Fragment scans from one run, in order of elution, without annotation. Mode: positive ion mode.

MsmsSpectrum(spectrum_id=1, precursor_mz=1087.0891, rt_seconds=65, m_z=np.array([924.019,923.213,923.017,922.011,798.074,457.840,430.106,426.194,397.320,167.077,166.073,120.066,116.054,115.071]), intensity=np.array([7.59,6.45,36.43,100.00,6.93,5.79,6.26,6.17,6.35,5.60,31.40,6.07,5.60,5.88]))

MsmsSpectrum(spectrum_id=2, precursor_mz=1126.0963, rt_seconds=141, m_z=np.array([944.028,923.026,922.002,894.073,703.065,265.029,227.066,206.092,205.087,189.062,188.058,169.045,146.048,123.848]), intensity=np.array([11.13,12.15,11.13,13.77,11.13,12.15,12.15,12.15,100.00,13.77,46.14,11.74,12.55,13.35]))

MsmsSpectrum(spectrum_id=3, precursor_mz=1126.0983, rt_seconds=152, m_z=np.array([924.026,922.009,583.177,580.707,499.202,464.195,433.165,227.078,206.090,205.087,189.067,188.058,178.832,146.045]), intensity=np.array([6.04,9.65,5.68,6.13,5.32,6.13,5.59,5.95,19.38,100.00,10.19,74.32,5.59,9.83]))

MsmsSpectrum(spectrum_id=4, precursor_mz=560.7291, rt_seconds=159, m_z=np.array([560.733,530.723,529.724,429.170,358.156,343.153,228.092,218.101,206.092,205.086,188.060,171.063,131.068,113.057]), intensity=np.array([100.00,18.15,24.93,18.92,15.38,15.84,24.77,30.15,18.46,32.15,50.78,18.77,28.15,15.38]))

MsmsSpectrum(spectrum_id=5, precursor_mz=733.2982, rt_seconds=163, m_z=np.array([601.244,583.242,489.164,488.161,470.151,375.186,374.111,359.114,342.090,259.081,246.139,230.067,133.046,102.036]), intensity=np.array([18.15,19.42,17.58,69.48,18.26,17.11,35.96,48.56,18.62,24.98,20.35,100.00,22.78,17.46]))

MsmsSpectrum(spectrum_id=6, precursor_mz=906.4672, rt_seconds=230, m_z=np.array([906.468,815.771,793.382,774.324,677.391,490.230,443.245,399.188,284.115,243.118,213.120,168.055,159.087,136.066]), intensity=np.array([100.00,7.86,5.36,5.29,8.23,5.29,6.17,4.92,6.61,6.91,5.14,8.59,6.54,5.29]))

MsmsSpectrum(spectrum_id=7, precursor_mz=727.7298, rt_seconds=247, m_z=np.array([563.274,517.274,470.273,444.199,429.218,362.198,316.143,229.145,216.134,215.127,188.136,188.059,187.133,86.077]), intensity=np.array([19.04,29.20,20.15,17.19,18.48,17.57,28.66,17.00,17.00,71.14,30.13,16.64,100.00,20.52]))

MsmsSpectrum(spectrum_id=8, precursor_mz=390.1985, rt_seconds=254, m_z=np.array([386.232,266.964,233.182,201.060,199.072,199.010,143.119,140.072,136.059,122.091,122.056,120.085,120.067,86.077]), intensity=np.array([14.90,13.54,13.76,13.54,14.22,13.54,13.54,15.37,14.22,16.75,15.60,13.54,100.00,16.97]))

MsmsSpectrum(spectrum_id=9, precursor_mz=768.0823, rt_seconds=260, m_z=np.array([712.282,614.229,606.246,598.300,539.303,505.268,459.175,313.180,214.105,201.114,186.114,143.107,141.098,119.033]), intensity=np.array([17.44,22.56,21.17,17.44,25.34,21.86,60.69,43.02,80.22,17.91,100.00,19.53,20.94,17.44]))

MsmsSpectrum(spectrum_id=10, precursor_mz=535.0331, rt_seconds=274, m_z=np.array([535.031,366.979,350.962,348.971,320.991,319.988,311.960,304.984,303.982,302.982,201.949,188.064,120.063,110.057]), intensity=np.array([16.37,18.58,31.64,60.40,22.57,27.88,16.15,17.04,36.28,100.00,16.59,20.58,37.62,25.44]))

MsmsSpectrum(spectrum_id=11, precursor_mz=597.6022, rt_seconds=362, m_z=np.array([420.203,377.036,366.031,359.021,300.303,299.298,284.283,283.277,282.270,232.254,226.925,173.120,121.072,120.068]), intensity=np.array([6.96,6.60,6.37,7.31,22.88,100.00,6.37,16.27,36.55,6.96,6.49,8.14,9.67,7.20]))

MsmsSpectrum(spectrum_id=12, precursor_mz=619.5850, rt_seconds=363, m_z=np.array([604.389,540.003,478.967,459.002,435.237,322.285,321.280,305.201,214.108,157.127,145.088,121.070,104.026,91.036]), intensity=np.array([12.83,26.07,13.44,13.04,12.02,18.33,100.00,13.44,12.83,12.62,12.62,12.02,12.62,12.22]))

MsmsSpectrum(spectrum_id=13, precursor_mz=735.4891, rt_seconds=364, m_z=np.array([695.406,655.347,439.201,438.192,437.191,350.689,347.124,328.106,306.270,300.148,298.161,254.145,134.000,86.077]), intensity=np.array([9.95,10.57,13.01,35.99,100.00,11.03,11.03,10.11,10.72,9.95,11.94,9.95,10.26,10.41]))

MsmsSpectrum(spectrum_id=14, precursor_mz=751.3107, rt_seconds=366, m_z=np.array([438.266,438.191,437.191,434.139,414.869,386.967,337.220,280.694,233.161,217.066,184.062,170.050,129.085,86.079]), intensity=np.array([9.78,45.34,100.00,7.87,8.23,8.83,8.36,8.59,7.76,9.31,11.46,7.76,7.87,8.71]))

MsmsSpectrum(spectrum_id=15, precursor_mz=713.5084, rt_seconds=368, m_z=np.array([645.759,437.189,332.014,300.299,299.338,299.298,282.270,255.092,246.097,144.051,136.059,126.017,121.028,83.040]), intensity=np.array([12.76,25.88,13.12,48.61,13.31,100.00,38.82,13.12,13.12,16.08,21.07,16.08,12.38,15.89]))

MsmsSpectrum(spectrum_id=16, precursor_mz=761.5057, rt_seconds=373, m_z=np.array([659.001,562.077,438.194,437.190,345.223,338.943,320.143,318.903,282.697,273.129,239.130,200.080,171.099,140.056]), intensity=np.array([8.27,8.53,44.48,100.00,9.45,9.06,10.37,8.40,9.19,9.06,9.19,8.66,8.27,13.78]))

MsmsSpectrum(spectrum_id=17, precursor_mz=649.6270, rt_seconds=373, m_z=np.array([442.961,347.300,337.142,337.100,327.324,326.321,325.355,325.316,325.261,324.140,309.293,308.288,177.061,163.102]), intensity=np.array([6.92,7.99,8.48,11.11,11.99,16.56,11.01,100.00,6.24,6.82,8.97,28.56,6.34,6.24]))

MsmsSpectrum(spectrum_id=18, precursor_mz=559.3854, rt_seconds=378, m_z=np.array([381.015,310.198,308.188,289.197,288.188,274.199,273.195,272.192,271.945,270.175,217.121,211.880,187.860,182.931]), intensity=np.array([8.46,9.96,8.18,9.14,100.00,12.01,49.12,77.20,8.73,15.55,10.10,8.05,9.96,9.96]))

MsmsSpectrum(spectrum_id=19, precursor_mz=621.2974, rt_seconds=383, m_z=np.array([618.172,561.492,539.987,410.923,335.071,323.267,322.267,283.010,259.242,205.094,203.170,177.990,129.042,120.007]), intensity=np.array([15.71,15.23,17.61,17.14,16.19,22.38,100.00,25.49,15.95,16.43,15.48,17.38,22.62,15.23]))

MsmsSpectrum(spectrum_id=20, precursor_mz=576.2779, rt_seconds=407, m_z=np.array([519.315,518.319,461.248,459.247,354.167,313.266,234.115,226.150,198.968,167.053,146.970,110.055,104.089,86.075]), intensity=np.array([10.19,37.96,11.60,100.00,10.19,14.23,13.18,10.89,13.18,10.55,11.43,11.60,20.56,10.89]))

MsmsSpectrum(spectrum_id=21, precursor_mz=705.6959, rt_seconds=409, m_z=np.array([546.827,524.262,518.331,485.275,365.130,364.248,354.346,353.346,353.102,340.290,339.284,336.321,246.281,184.063]), intensity=np.array([13.43,19.03,15.49,12.50,15.67,25.76,28.91,100.00,13.06,21.83,29.66,28.54,12.31,56.88]))

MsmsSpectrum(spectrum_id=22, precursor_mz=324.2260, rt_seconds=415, m_z=np.array([324.227,224.092,211.081,198.081,191.029,186.078,184.064,183.992,174.070,172.063,169.866,159.054,130.046,119.065]), intensity=np.array([61.23,12.13,19.85,13.78,12.50,11.58,32.35,11.40,11.58,80.52,13.60,100.00,21.33,12.32]))

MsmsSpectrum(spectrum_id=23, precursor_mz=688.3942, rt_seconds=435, m_z=np.array([688.389,569.377,542.371,542.331,541.342,539.317,507.105,503.241,395.270,315.096,233.027,211.122,211.102,85.013]), intensity=np.array([74.69,29.87,32.13,33.95,47.52,34.41,29.42,63.34,39.82,100.00,28.96,31.21,34.41,32.13]))

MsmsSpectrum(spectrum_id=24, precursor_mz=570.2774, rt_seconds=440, m_z=np.array([483.240,467.223,466.234,465.227,437.209,301.134,291.226,279.153,184.065,149.033,149.007,124.922,115.096,110.051]), intensity=np.array([98.88,17.69,17.69,100.00,14.51,24.04,14.73,18.59,21.09,14.06,39.92,19.96,14.97,14.06]))

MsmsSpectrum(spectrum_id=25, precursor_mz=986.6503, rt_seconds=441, m_z=np.array([505.303,504.303,484.323,483.326,482.321,466.304,465.315,464.308,461.268,443.261,421.262,342.302,341.299,216.053]), intensity=np.array([5.58,24.15,6.48,20.68,100.00,3.27,8.46,26.10,6.21,5.19,2.84,8.39,30.25,3.24]))

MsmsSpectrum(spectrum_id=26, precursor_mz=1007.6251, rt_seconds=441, m_z=np.array([550.304,528.322,527.317,526.284,524.364,506.321,505.303,504.302,483.319,482.322,464.309,341.297,189.134,153.118]), intensity=np.array([8.06,13.23,26.03,28.32,8.06,8.41,38.92,100.00,27.34,81.69,22.00,20.42,11.92,9.29]))

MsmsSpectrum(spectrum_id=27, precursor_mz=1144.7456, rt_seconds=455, m_z=np.array([723.391,572.361,510.274,469.335,468.332,467.331,466.327,466.227,450.325,448.316,390.262,312.316,293.183,270.965]), intensity=np.array([5.36,5.49,3.88,5.86,14.55,36.01,100.00,3.88,4.07,7.46,3.88,10.30,4.25,4.32]))

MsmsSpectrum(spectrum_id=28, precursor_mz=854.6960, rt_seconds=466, m_z=np.array([854.708,729.301,667.103,578.496,558.386,359.179,300.179,287.301,186.063,185.068,184.062,172.067,120.068,119.987]), intensity=np.array([13.06,8.32,8.47,8.61,16.36,8.18,8.75,8.89,8.89,11.19,100.00,9.18,8.18,8.03]))

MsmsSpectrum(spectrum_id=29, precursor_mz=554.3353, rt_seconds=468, m_z=np.array([554.335,498.297,497.291,409.280,408.273,407.272,358.188,357.184,212.124,211.154,211.120,187.047,169.037,104.091]), intensity=np.array([62.95,8.81,7.77,8.81,25.80,100.00,15.74,97.66,9.02,11.23,66.11,21.61,9.65,8.81]))

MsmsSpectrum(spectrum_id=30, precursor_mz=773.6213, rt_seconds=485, m_z=np.array([731.515,634.573,583.773,463.245,339.290,215.916,194.992,186.066,185.060,184.063,139.900,124.984,104.085,98.967]), intensity=np.array([5.84,6.12,6.41,5.75,14.33,6.22,8.01,7.92,11.50,100.00,5.56,6.22,11.69,5.65]))

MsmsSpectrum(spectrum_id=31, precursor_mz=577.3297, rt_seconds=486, m_z=np.array([577.333,574.263,408.200,407.195,380.167,379.167,281.044,261.136,240.124,233.102,164.922,149.005,105.094,104.974]), intensity=np.array([28.81,9.64,9.25,66.99,27.73,100.00,8.33,11.63,8.33,15.59,8.06,12.02,9.38,15.98]))

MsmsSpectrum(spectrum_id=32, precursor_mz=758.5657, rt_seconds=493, m_z=np.array([756.387,707.489,615.573,577.498,479.285,361.266,336.886,283.258,203.106,186.099,185.067,184.062,176.057,91.056]), intensity=np.array([9.62,7.34,9.20,9.62,6.72,7.14,7.45,7.14,6.20,6.31,10.03,100.00,11.89,10.55]))

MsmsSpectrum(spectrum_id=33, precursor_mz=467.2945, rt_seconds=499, m_z=np.array([467.294,339.288,267.113,245.113,242.211,241.207,228.089,227.108,227.080,168.026,165.152,163.137,136.932,123.102]), intensity=np.array([56.15,12.34,13.62,14.04,26.39,100.00,14.04,11.49,38.72,11.28,11.70,14.47,12.55,12.98]))

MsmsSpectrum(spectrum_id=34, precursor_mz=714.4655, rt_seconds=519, m_z=np.array([575.486,474.188,473.185,363.180,325.130,307.124,239.115,219.163,185.068,184.062,175.045,136.001,112.104,92.039]), intensity=np.array([11.44,12.36,70.12,30.25,16.98,38.18,11.62,12.18,18.64,100.00,12.55,11.99,13.84,14.21]))

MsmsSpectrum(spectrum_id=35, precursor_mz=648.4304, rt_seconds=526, m_z=np.array([431.254,428.304,427.297,373.181,313.868,246.135,242.213,241.206,197.038,187.084,169.075,166.006,129.038,111.025]), intensity=np.array([12.65,15.64,32.45,23.63,10.98,11.15,21.63,100.00,12.48,33.11,25.46,10.98,12.65,34.11]))

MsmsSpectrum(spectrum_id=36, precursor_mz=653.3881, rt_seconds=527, m_z=np.array([653.388,640.280,453.197,449.290,414.177,413.176,410.248,409.248,339.284,337.103,267.115,241.206,227.080,138.043]), intensity=np.array([100.00,7.86,10.60,11.22,12.10,61.47,18.58,10.97,17.21,14.97,11.35,29.30,15.09,8.85]))

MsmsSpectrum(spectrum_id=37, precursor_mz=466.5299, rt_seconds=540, m_z=np.array([466.532,464.298,447.297,409.276,400.206,377.117,315.794,297.101,284.162,208.054,188.995,184.888,108.035,98.969]), intensity=np.array([100.00,10.11,10.11,8.97,12.18,8.04,11.04,8.73,10.35,8.73,8.04,9.89,15.17,12.65]))

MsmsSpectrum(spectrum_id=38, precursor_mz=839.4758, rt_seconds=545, m_z=np.array([839.482,836.592,782.568,764.636,756.543,723.494,654.571,653.543,599.261,575.284,502.879,207.989,184.064,146.969]), intensity=np.array([100.00,18.87,23.69,14.66,35.94,25.10,17.47,13.66,15.06,14.05,15.06,22.89,45.39,18.68]))

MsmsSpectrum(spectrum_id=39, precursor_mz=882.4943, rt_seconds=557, m_z=np.array([880.718,880.425,879.685,879.416,816.574,757.544,756.546,697.473,639.186,573.473,323.006,305.974,283.981,184.062]), intensity=np.array([26.10,15.65,25.88,16.31,22.61,16.09,35.01,21.74,20.87,16.52,15.22,21.08,18.70,100.00]))

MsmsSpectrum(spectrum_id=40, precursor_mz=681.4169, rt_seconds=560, m_z=np.array([681.415,662.655,484.435,477.310,438.287,413.176,373.182,337.163,288.100,269.244,245.127,227.088,188.087,170.042]), intensity=np.array([100.00,13.78,14.89,20.23,14.66,15.55,15.55,14.66,14.66,17.33,16.00,14.66,14.66,18.01]))

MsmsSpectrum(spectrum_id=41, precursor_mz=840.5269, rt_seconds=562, m_z=np.array([795.471,784.583,783.582,782.568,772.517,772.390,756.551,655.544,653.545,585.253,341.292,200.086,184.062,61.058]), intensity=np.array([17.96,21.45,50.68,43.43,24.13,18.49,19.30,20.37,35.13,18.76,17.70,19.84,100.00,21.18]))

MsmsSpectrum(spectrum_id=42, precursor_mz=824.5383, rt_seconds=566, m_z=np.array([822.617,768.552,763.575,757.555,756.548,697.479,500.301,375.104,186.067,185.062,184.062,146.972,124.984,65.902]), intensity=np.array([6.95,6.30,7.24,14.48,40.89,10.34,7.33,6.48,8.08,7.14,100.00,7.24,6.58,6.30]))

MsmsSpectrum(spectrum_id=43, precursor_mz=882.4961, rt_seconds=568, m_z=np.array([882.490,880.697,880.549,879.696,878.683,822.628,819.614,697.487,603.315,601.508,314.175,305.976,184.062,86.075]), intensity=np.array([27.78,12.70,10.47,9.84,15.55,20.47,12.38,12.85,15.71,10.95,10.31,24.91,100.00,10.31]))

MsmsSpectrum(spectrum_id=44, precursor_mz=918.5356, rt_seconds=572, m_z=np.array([865.530,802.551,784.569,783.557,782.567,757.544,756.548,697.557,603.573,411.802,286.988,283.121,133.068,97.085]), intensity=np.array([36.91,39.60,51.66,42.29,100.00,43.63,47.66,39.60,34.23,40.94,38.26,44.97,47.66,33.54]))

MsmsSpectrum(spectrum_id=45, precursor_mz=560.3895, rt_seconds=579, m_z=np.array([560.390,558.366,501.360,500.368,448.283,388.240,254.131,241.104,207.090,198.072,197.071,179.057,163.099,133.052]), intensity=np.array([100.00,41.21,26.10,41.70,19.02,33.67,21.22,20.24,26.34,24.39,44.87,31.71,20.48,22.44]))

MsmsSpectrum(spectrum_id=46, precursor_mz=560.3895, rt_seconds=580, m_z=np.array([560.390,558.368,501.362,500.370,448.268,388.240,336.149,305.163,295.083,254.133,236.121,190.112,179.051,169.061]), intensity=np.array([100.00,24.41,17.77,31.25,22.62,24.23,14.54,18.31,12.93,19.21,12.74,12.39,15.98,12.57]))

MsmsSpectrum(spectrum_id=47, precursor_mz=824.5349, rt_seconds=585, m_z=np.array([817.600,758.556,757.553,756.551,753.708,697.480,574.485,573.484,491.271,338.954,184.061,177.100,146.970,86.077]), intensity=np.array([13.05,10.77,28.88,55.81,11.91,18.92,13.21,19.58,11.09,10.93,100.00,11.58,18.43,11.91]))

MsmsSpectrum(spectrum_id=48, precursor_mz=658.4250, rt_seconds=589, m_z=np.array([658.428,598.396,487.388,487.278,403.206,334.159,311.165,293.150,292.151,246.141,242.933,203.174,184.062,140.075]), intensity=np.array([100.00,13.29,16.77,14.93,12.68,13.09,13.09,12.88,19.63,15.54,13.09,13.90,17.18,13.29]))

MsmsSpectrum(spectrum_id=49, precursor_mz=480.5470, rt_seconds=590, m_z=np.array([480.547,337.105,270.317,240.110,222.102,212.120,194.109,176.094,167.090,166.111,149.082,134.084,121.085,93.051]), intensity=np.array([100.00,21.68,15.84,27.69,61.91,19.31,47.00,69.78,27.69,24.05,18.40,17.85,27.15,14.21]))

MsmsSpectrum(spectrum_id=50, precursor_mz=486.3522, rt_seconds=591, m_z=np.array([486.352,376.233,375.226,374.226,361.193,305.139,284.806,237.206,167.068,135.103,122.091,109.037,107.956,84.061]), intensity=np.array([100.00,14.05,32.25,39.99,17.11,12.43,10.81,9.91,9.73,11.89,11.71,11.71,12.61,12.61]))

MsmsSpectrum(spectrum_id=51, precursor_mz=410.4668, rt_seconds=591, m_z=np.array([410.467,369.695,366.377,285.145,251.034,242.273,200.100,189.009,186.207,171.101,158.175,128.097,109.085,80.928]), intensity=np.array([100.00,6.06,7.74,7.74,6.06,7.23,7.10,7.10,9.29,6.06,6.06,8.00,14.32,7.48]))

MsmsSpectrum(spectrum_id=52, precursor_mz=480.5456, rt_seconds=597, m_z=np.array([480.547,477.264,436.225,354.991,311.888,265.158,261.176,222.104,184.888,157.087,151.135,128.938,114.043,95.070]), intensity=np.array([100.00,10.83,10.83,14.89,11.41,11.99,12.77,12.77,10.83,11.99,12.38,12.38,12.96,14.32]))

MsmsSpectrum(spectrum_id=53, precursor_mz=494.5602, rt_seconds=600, m_z=np.array([494.564,492.548,491.315,337.098,270.301,245.788,242.282,237.007,205.046,199.215,192.124,191.048,133.068,111.102]), intensity=np.array([100.00,15.66,14.56,14.83,16.48,15.38,18.13,15.11,15.11,16.76,15.11,19.78,21.97,21.15]))

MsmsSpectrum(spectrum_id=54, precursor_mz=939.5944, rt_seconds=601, m_z=np.array([939.600,878.756,863.420,780.544,768.623,757.536,693.367,638.302,563.207,528.381,528.296,472.242,408.882,154.833]), intensity=np.array([100.00,13.61,18.31,13.61,13.85,13.38,18.31,16.91,15.49,14.78,22.30,14.09,14.55,15.26]))

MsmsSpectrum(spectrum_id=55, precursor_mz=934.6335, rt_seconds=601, m_z=np.array([749.421,732.418,731.418,693.358,675.358,637.300,619.291,582.237,581.237,528.302,527.298,472.232,471.235,415.172]), intensity=np.array([38.82,28.25,58.59,100.00,41.65,61.43,29.64,52.00,44.95,53.66,94.58,42.36,58.35,50.10]))

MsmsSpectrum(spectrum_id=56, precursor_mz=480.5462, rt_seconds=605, m_z=np.array([480.544,441.278,337.093,315.161,256.248,246.237,240.253,228.219,216.919,185.086,174.039,137.079,125.070,103.990]), intensity=np.array([100.00,9.86,9.33,12.50,19.54,10.21,9.16,8.98,8.98,12.32,8.98,8.98,10.21,10.03]))

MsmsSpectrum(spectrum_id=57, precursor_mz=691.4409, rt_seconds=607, m_z=np.array([691.438,689.469,688.479,631.417,580.320,483.237,467.173,452.941,270.125,251.083,226.899,225.135,223.114,184.062]), intensity=np.array([100.00,26.32,17.63,14.44,17.41,15.08,14.22,15.28,14.65,35.45,13.16,13.81,14.22,25.27]))

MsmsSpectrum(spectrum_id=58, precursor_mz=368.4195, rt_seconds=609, m_z=np.array([368.421,354.703,328.161,324.319,282.279,270.278,230.135,214.080,213.100,209.932,166.945,134.992,120.033,85.082]), intensity=np.array([100.00,6.45,4.78,7.29,4.90,5.97,5.02,5.02,6.69,7.41,7.76,7.17,5.85,11.59]))

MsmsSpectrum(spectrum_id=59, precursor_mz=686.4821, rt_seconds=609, m_z=np.array([458.338,355.310,325.157,308.142,297.269,281.151,270.099,269.096,251.084,250.294,244.119,223.090,205.071,175.006]), intensity=np.array([12.34,12.71,18.24,27.08,13.07,12.89,30.57,100.00,52.83,13.81,21.36,13.26,19.52,13.44]))

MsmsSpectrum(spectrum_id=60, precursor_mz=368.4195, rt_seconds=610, m_z=np.array([368.421,351.110,317.255,311.779,302.194,251.156,225.102,215.090,201.105,184.870,178.094,162.029,161.120,153.906]), intensity=np.array([100.00,8.31,12.71,12.21,9.28,11.72,8.80,8.96,9.45,7.98,9.45,9.12,8.47,7.98]))

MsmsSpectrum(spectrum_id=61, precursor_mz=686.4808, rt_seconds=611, m_z=np.array([325.160,309.146,308.147,270.094,269.096,252.086,251.082,242.843,233.143,230.974,206.081,205.075,167.035,117.071]), intensity=np.array([41.60,34.23,28.61,24.78,100.00,24.19,82.62,19.76,18.58,20.35,21.83,20.95,21.53,19.18]))

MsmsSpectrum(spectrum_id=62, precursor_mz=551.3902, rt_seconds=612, m_z=np.array([551.394,506.543,325.303,296.262,285.293,282.269,245.140,227.080,226.937,197.219,147.991,134.088,115.058,107.148]), intensity=np.array([100.00,25.21,38.22,32.76,31.50,39.91,40.75,67.21,28.15,27.73,36.14,24.37,23.95,24.79]))

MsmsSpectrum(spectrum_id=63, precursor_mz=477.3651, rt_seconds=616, m_z=np.array([474.291,316.997,312.317,256.312,256.256,252.109,231.086,223.052,200.945,196.857,157.013,146.902,137.044,90.959]), intensity=np.array([58.98,62.99,64.01,68.99,96.00,56.98,58.98,100.00,73.00,56.01,56.98,60.01,68.99,64.01]))

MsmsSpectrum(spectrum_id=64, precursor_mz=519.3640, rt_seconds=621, m_z=np.array([519.363,517.410,486.739,407.234,341.257,307.941,295.107,270.304,211.079,182.037,144.986,134.990,127.060,95.064]), intensity=np.array([100.00,13.59,10.03,45.95,10.68,11.49,12.78,14.07,10.19,13.43,10.52,11.65,10.84,11.00]))

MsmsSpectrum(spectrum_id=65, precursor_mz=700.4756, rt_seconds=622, m_z=np.array([700.473,641.445,640.451,590.368,588.336,428.088,339.285,337.268,325.125,321.154,320.142,274.136,95.068,88.030]), intensity=np.array([100.00,10.93,13.12,13.99,10.21,10.35,36.60,12.68,9.77,11.66,16.76,15.89,11.08,9.91]))

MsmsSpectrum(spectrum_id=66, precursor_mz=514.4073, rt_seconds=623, m_z=np.array([284.806,255.112,199.047,195.960,182.040,181.037,175.045,154.045,153.043,137.041,134.993,125.042,109.048,79.034]), intensity=np.array([5.92,15.20,19.54,5.92,14.71,100.00,5.83,6.32,7.80,6.22,14.81,6.02,33.28,7.01]))

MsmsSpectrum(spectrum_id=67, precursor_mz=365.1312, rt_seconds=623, m_z=np.array([363.143,350.287,332.395,321.133,299.150,285.279,281.121,267.166,251.119,238.089,184.059,169.004,138.891,120.052]), intensity=np.array([66.65,61.91,76.17,55.57,47.61,52.39,84.13,61.91,63.48,73.00,100.00,61.91,61.91,77.78]))

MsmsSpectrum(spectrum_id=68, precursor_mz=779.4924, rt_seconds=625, m_z=np.array([779.490,723.499,600.505,599.498,577.514,540.288,539.281,361.265,353.186,242.208,241.209,184.066,146.968,87.024]), intensity=np.array([100.00,34.40,13.55,14.71,20.21,11.54,14.82,9.63,14.71,11.64,15.98,19.58,21.26,15.55]))

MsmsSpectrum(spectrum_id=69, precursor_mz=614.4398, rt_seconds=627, m_z=np.array([614.437,502.309,429.216,390.182,373.158,311.306,310.300,289.218,283.276,241.208,240.078,185.144,177.122,162.047]), intensity=np.array([100.00,39.65,22.91,16.14,30.27,21.91,12.74,14.54,19.32,23.11,12.74,52.78,13.15,12.74]))

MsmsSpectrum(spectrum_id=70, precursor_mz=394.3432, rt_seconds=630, m_z=np.array([394.343,337.653,265.097,229.096,194.041,190.046,189.116,163.056,135.083,134.083,106.050,104.951,91.898,90.959]), intensity=np.array([100.00,10.88,10.70,12.81,11.93,12.63,13.85,10.70,11.05,29.13,10.53,13.68,10.17,11.93]))

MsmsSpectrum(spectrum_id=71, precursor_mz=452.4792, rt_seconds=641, m_z=np.array([452.479,433.401,415.431,364.970,313.332,256.249,228.225,202.186,200.190,186.891,140.058,135.026,116.089,99.060]), intensity=np.array([100.00,15.36,11.42,12.40,14.97,14.17,18.70,12.40,20.47,12.79,11.61,12.79,13.18,12.60]))

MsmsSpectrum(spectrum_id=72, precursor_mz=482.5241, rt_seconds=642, m_z=np.array([482.526,480.537,480.508,480.284,464.515,426.133,337.104,298.233,282.311,241.259,223.052,206.958,110.055,73.018]), intensity=np.array([100.00,42.24,62.40,13.92,26.22,14.15,23.90,14.38,21.81,16.94,15.31,13.68,16.47,15.08]))

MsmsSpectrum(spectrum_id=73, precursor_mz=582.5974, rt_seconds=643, m_z=np.array([537.526,493.552,418.192,300.299,299.296,282.307,282.269,254.274,234.185,190.009,162.041,158.951,134.987,97.908]), intensity=np.array([21.11,18.59,15.83,17.33,42.72,33.91,100.00,19.85,18.59,15.58,16.08,15.33,15.33,16.58]))

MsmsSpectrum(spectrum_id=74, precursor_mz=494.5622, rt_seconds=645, m_z=np.array([494.562,452.490,435.167,300.324,287.989,268.295,254.278,247.050,228.065,214.799,184.877,177.011,134.985,103.996]), intensity=np.array([100.00,10.41,7.78,9.48,9.62,9.22,16.60,10.14,7.78,8.96,7.90,9.36,8.30,8.44]))

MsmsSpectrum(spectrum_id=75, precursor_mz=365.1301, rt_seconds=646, m_z=np.array([362.193,346.140,327.340,319.817,262.089,260.101,259.143,257.089,161.057,158.949,151.996,149.011,97.052,83.065]), intensity=np.array([51.61,75.29,46.24,52.69,64.50,43.02,66.65,54.83,67.72,44.09,51.61,72.02,100.00,52.69]))

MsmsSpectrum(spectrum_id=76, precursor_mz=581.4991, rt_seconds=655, m_z=np.array([581.500,492.550,404.368,383.206,311.344,299.295,283.306,282.270,281.297,256.257,247.133,175.943,158.010,134.994]), intensity=np.array([100.00,11.21,9.28,8.37,8.25,15.84,11.72,25.63,12.76,9.28,8.37,8.76,8.25,12.37]))

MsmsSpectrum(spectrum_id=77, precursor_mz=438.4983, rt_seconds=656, m_z=np.array([438.499,422.237,414.483,371.161,323.119,242.276,225.087,224.115,214.241,186.212,176.052,150.997,103.988,83.063]), intensity=np.array([100.00,6.49,5.59,9.09,6.09,5.49,6.79,6.89,10.99,7.09,5.59,6.49,6.09,5.80]))

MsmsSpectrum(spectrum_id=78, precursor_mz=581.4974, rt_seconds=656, m_z=np.array([581.497,378.882,325.317,299.299,283.323,282.306,282.268,281.288,254.274,162.989,158.956,134.007,133.074,79.041]), intensity=np.array([100.00,11.63,12.23,31.08,11.05,21.35,19.29,10.31,13.40,9.57,10.02,10.75,9.72,9.72]))

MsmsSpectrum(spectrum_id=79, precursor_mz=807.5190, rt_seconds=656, m_z=np.array([807.517,749.507,623.358,570.163,567.307,443.281,440.064,422.241,355.166,233.175,227.188,169.037,168.069,146.964]), intensity=np.array([100.00,19.96,20.90,16.39,22.80,15.44,14.72,14.97,14.97,22.09,14.49,15.67,15.67,23.75]))

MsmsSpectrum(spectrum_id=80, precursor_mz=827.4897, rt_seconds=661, m_z=np.array([827.485,756.550,615.318,588.276,587.281,559.251,458.252,355.122,352.169,334.160,269.236,210.040,184.059,162.087]), intensity=np.array([100.00,22.53,22.53,18.62,21.37,37.23,20.69,16.09,27.81,28.96,22.53,16.09,26.20,15.64]))

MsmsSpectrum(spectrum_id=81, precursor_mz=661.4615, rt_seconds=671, m_z=np.array([661.463,602.454,550.349,549.337,417.854,282.278,253.044,226.945,225.072,216.918,211.065,197.069,162.990,134.986]), intensity=np.array([100.00,12.71,28.88,22.74,15.37,12.71,13.94,22.55,21.52,17.21,14.76,18.24,12.50,18.65]))

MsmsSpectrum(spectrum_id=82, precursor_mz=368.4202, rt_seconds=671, m_z=np.array([368.420,324.218,267.257,230.129,213.074,189.110,186.867,184.159,184.097,166.093,151.947,150.005,104.988,82.926]), intensity=np.array([100.00,8.22,8.78,8.41,8.60,8.04,8.41,8.78,10.28,10.47,11.96,9.16,8.97,12.52]))

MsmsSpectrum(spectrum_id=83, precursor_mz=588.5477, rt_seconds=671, m_z=np.array([588.552,573.387,541.456,538.338,459.304,325.311,299.312,246.996,226.940,211.041,195.957,190.006,176.054,90.957]), intensity=np.array([100.00,24.32,36.47,27.46,23.54,25.49,29.80,26.67,45.49,23.92,30.59,23.92,24.71,25.89]))

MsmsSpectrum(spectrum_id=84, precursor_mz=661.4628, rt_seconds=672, m_z=np.array([661.461,658.503,601.436,550.330,549.339,489.310,437.217,245.090,226.070,225.064,208.878,197.071,151.068,90.964]), intensity=np.array([100.00,8.76,16.33,9.46,20.62,7.37,9.27,7.57,11.65,29.59,8.97,10.06,10.26,7.27]))

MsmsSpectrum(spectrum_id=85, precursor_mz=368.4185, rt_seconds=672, m_z=np.array([368.419,353.262,351.229,324.320,272.137,262.149,214.102,199.080,189.102,134.987,96.909,86.058,83.065,78.074]), intensity=np.array([100.00,11.80,12.20,15.00,11.00,12.00,15.20,13.60,17.60,10.80,15.60,11.20,10.40,12.00]))

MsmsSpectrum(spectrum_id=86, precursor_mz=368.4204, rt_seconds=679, m_z=np.array([368.420,364.940,314.167,311.081,310.296,303.359,295.158,294.270,272.144,191.059,161.117,104.988,103.988,89.962]), intensity=np.array([100.00,8.76,8.56,10.75,10.75,13.75,10.96,8.37,10.96,9.56,8.97,9.76,11.95,9.56]))

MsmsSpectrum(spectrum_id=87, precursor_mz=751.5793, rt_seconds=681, m_z=np.array([749.519,361.277,321.138,320.140,315.105,302.129,292.153,269.248,226.940,204.119,181.096,163.994,151.002,97.063]), intensity=np.array([24.02,16.63,31.18,100.00,15.71,27.71,16.63,15.48,24.26,18.93,16.39,19.17,16.86,17.55]))

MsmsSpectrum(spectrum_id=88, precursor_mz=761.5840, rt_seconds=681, m_z=np.array([759.555,757.541,707.493,451.823,422.189,396.923,384.990,300.878,288.930,216.921,185.067,184.062,132.974,124.988]), intensity=np.array([10.85,8.92,7.95,9.16,9.03,8.07,7.83,7.59,9.03,11.80,15.19,100.00,7.83,9.03]))

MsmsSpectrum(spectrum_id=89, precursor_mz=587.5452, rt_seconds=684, m_z=np.array([587.546,378.245,297.986,275.041,243.835,236.014,229.957,218.911,208.885,205.898,192.025,175.129,150.875,147.114]), intensity=np.array([100.00,9.68,10.41,10.11,10.26,10.11,9.11,14.88,8.96,8.81,9.54,9.25,9.39,9.25]))

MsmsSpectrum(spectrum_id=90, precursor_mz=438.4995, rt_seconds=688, m_z=np.array([438.498,420.268,386.791,299.123,270.309,255.081,245.056,184.191,178.133,176.054,148.083,140.958,124.083,101.053]), intensity=np.array([100.00,8.45,7.99,8.91,8.14,8.29,11.52,9.06,8.45,13.37,7.99,10.14,8.45,8.45]))

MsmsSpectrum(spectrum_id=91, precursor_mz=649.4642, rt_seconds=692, m_z=np.array([649.460,422.002,410.250,409.255,341.187,337.093,319.866,241.204,226.979,216.914,213.977,206.883,176.072,100.096]), intensity=np.array([100.00,15.37,15.59,43.87,15.15,15.15,14.03,48.10,15.59,17.15,14.70,14.70,15.37,14.92]))

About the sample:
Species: Homo sapiens
MS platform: maXis
Sample: material: sputum; method: C18 reversed-phase, positive ESI, maXis qTOF
Dataset: Cross Sectional CF Sputum Samples
